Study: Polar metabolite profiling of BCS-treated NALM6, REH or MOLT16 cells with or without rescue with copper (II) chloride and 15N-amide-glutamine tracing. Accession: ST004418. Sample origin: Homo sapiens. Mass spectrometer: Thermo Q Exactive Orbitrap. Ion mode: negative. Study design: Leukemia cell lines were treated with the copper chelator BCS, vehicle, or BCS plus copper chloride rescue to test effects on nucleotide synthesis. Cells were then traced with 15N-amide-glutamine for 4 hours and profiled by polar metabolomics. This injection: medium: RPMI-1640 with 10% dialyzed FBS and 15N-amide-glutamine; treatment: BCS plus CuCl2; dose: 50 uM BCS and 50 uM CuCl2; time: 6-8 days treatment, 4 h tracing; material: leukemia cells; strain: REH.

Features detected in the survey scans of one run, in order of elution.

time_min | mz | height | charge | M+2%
8.20 | 181.073 | 3.3e5 | - | -
8.20 | 157.063 | 3.0e5 | - | -
8.20 | 136.042 | 2.8e5 | - | -
8.20 | 152.037 | 2.5e5 | - | -
8.20 | 242.177 | 2.5e5 | - | -
8.20 | 156.014 | 2.1e5 | - | -
8.20 | 231.033 | 1.9e5 | - | -
8.20 | 123.058 | 1.7e5 | - | -
8.22 | 350.043 | 1.8e5 | - | -
8.22 | 410.961 | 1.7e5 | - | -
8.23 | 263.059 | 2.3e6 | - | -
8.23 | 369.014 | 1.4e6 | - | -
8.23 | 195.052 | 1.1e6 | - | -
8.23 | 365.084 | 7.7e5 | 1 | -
8.23 | 345.075 | 6.9e5 | - | -
8.23 | 353.054 | 5.9e5 | - | -
8.23 | 365.054 | 5.0e5 | - | -
8.23 | 291.073 | 4.4e5 | - | -
8.23 | 339.064 | 4.1e5 | - | -
8.23 | 367.069 | 4.0e5 | - | -
8.23 | 293.070 | 3.9e5 | - | -
8.23 | 375.086 | 3.4e5 | - | -
8.23 | 290.058 | 3.2e5 | - | -
8.23 | 166.055 | 3.1e5 | - | -
8.23 | 219.052 | 3.0e5 | - | -
8.23 | 262.018 | 2.6e5 | - | -
8.23 | 153.032 | 2.6e5 | - | -
8.23 | 292.068 | 2.5e5 | - | -
8.23 | 157.125 | 2.3e5 | - | -
8.23 | 246.062 | 2.2e5 | - | -
8.23 | 247.064 | 2.2e5 | - | -
8.23 | 174.014 | 2.2e5 | - | -
8.23 | 201.983 | 2.1e5 | - | -
8.23 | 344.078 | 2.1e5 | - | -
8.23 | 127.022 | 1.9e5 | - | -
8.23 | 403.556 | 1.9e5 | - | -
8.23 | 305.025 | 1.9e5 | - | -
8.23 | 189.042 | 1.8e5 | - | -
8.23 | 387.067 | 1.8e5 | - | -
8.23 | 275.022 | 1.7e5 | - | -
8.25 | 75.009 | 1.3e6 | - | -
8.25 | 89.025 | 9.1e5 | - | -
8.28 | 349.040 | 1.3e6 | - | -
8.28 | 245.044 | 6.7e5 | - | -
8.28 | 293.069 | 4.5e5 | - | -
8.28 | 291.975 | 1.7e5 | - | -
8.30 | 320.998 | 2.7e6 | - | -
8.30 | 336.062 | 2.5e6 | - | -
8.30 | 263.059 | 2.4e6 | - | -
8.30 | 341.018 | 1.8e6 | 1 | -
8.30 | 339.074 | 1.4e6 | - | -
8.30 | 338.062 | 1.1e6 | - | -
8.30 | 382.966 | 7.2e5 | - | -
8.30 | 353.009 | 4.2e5 | - | -
8.30 | 418.996 | 4.0e5 | - | -
8.30 | 376.051 | 3.9e5 | - | -
8.30 | 365.054 | 3.7e5 | - | -
8.30 | 338.078 | 3.6e5 | - | -
8.30 | 487.041 | 3.2e5 | 1 | -
8.30 | 366.997 | 3.2e5 | - | -
8.30 | 446.991 | 3.0e5 | - | -
8.30 | 279.069 | 2.7e5 | - | -
8.30 | 371.029 | 2.6e5 | - | -
8.30 | 318.084 | 2.5e5 | - | -
8.30 | 459.045 | 2.3e5 | - | -
8.30 | 351.055 | 2.2e5 | - | -
8.30 | 370.016 | 1.8e5 | - | -
8.30 | 391.002 | 1.8e5 | - | -
8.32 | 313.024 | 8.4e5 | - | -
8.33 | 133.016 | 2.3e6 | - | -
8.33 | 355.053 | 1.4e6 | - | -
8.33 | 87.009 | 1.3e6 | - | -
8.33 | 117.021 | 1.2e6 | - | -
8.33 | 128.037 | 1.2e6 | - | -
8.33 | 299.062 | 1.1e6 | - | -
8.33 | 316.991 | 1.0e6 | 1 | -
8.33 | 329.073 | 7.6e5 | - | -
8.33 | 341.975 | 4.5e5 | - | -
8.33 | 193.009 | 3.4e5 | - | -
8.33 | 354.068 | 3.2e5 | - | -
8.33 | 322.002 | 3.1e5 | - | -
8.33 | 283.264 | 2.6e5 | - | -
8.33 | 233.031 | 2.3e5 | - | -
8.33 | 249.062 | 2.3e5 | - | -
8.33 | 350.043 | 1.9e5 | - | -
8.33 | 343.034 | 1.8e5 | - | -
8.35 | 229.987 | 2.7e6 | 1 | 15
8.35 | 381.049 | 2.7e6 | 1 | -
8.35 | 275.014 | 2.3e6 | - | -
8.35 | 350.976 | 2.1e6 | - | -
8.35 | 260.993 | 2.1e6 | 1 | 5
8.35 | 276.988 | 2.0e6 | - | -
8.35 | 426.938 | 2.0e6 | 1 | -
8.35 | 261.062 | 1.6e6 | - | -
8.35 | 275.980 | 1.3e6 | - | -
8.35 | 586.993 | 1.1e6 | - | -
8.35 | 380.065 | 1.0e6 | - | -
8.35 | 273.977 | 1.0e6 | - | -
8.35 | 303.975 | 9.4e5 | - | -
8.35 | 380.986 | 9.0e5 | - | -
